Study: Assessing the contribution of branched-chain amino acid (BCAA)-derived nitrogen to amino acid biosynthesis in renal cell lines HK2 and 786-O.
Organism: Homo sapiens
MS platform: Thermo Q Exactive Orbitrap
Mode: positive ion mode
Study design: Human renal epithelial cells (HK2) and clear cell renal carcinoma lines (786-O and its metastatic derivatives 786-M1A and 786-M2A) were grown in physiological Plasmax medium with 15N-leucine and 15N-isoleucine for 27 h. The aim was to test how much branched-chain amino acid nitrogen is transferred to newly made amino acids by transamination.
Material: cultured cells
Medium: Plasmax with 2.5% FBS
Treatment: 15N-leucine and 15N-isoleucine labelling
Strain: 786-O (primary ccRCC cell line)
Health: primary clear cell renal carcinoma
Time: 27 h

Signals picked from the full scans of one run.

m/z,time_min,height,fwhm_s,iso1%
720.549,1.47,1.9e6,12,45
653.425,1.47,1.3e6,8,64
675.436,1.47,1.3e6,8,61
223.063,1.47,1.2e6,10,-
438.341,1.47,1.2e6,10,-
328.211,1.47,1.2e6,8,-
718.535,1.49,3.9e6,13,46
81.394,1.49,2.5e6,10,-
678.504,1.49,1.9e6,10,44
350.289,1.49,1.8e6,10,14
394.315,1.49,1.7e6,10,21
227.200,1.49,1.1e6,12,-
703.572,1.52,1.5e7,12,42
701.556,1.52,2.6e6,10,30
675.541,1.52,2.3e6,10,43
728.519,1.52,1.9e6,13,59
650.436,1.52,1.1e6,10,33
414.283,1.54,4.9e7,10,23
341.194,1.54,1.7e7,12,20
397.257,1.54,1.4e7,10,24
285.132,1.54,6.4e6,12,15
267.122,1.54,5.0e6,10,15
430.278,1.54,2.7e6,10,29
413.252,1.54,1.9e6,9,31
395.241,1.54,1.7e6,10,25
272.184,1.54,1.4e6,10,-
255.158,1.54,1.4e6,8,-
419.239,1.56,7.5e6,22,26
429.247,1.56,2.4e6,10,28
628.380,1.56,1.9e6,9,67
323.184,1.56,1.7e6,10,23
259.168,1.56,1.7e6,10,16
446.273,1.56,1.7e6,10,26
584.354,1.56,1.6e6,12,53
650.393,1.56,1.6e6,9,69
672.406,1.56,1.3e6,9,78
183.077,1.58,3.5e6,8,-
358.221,1.58,2.3e6,13,20
562.341,1.58,1.8e6,9,54
540.328,1.58,1.7e6,9,53
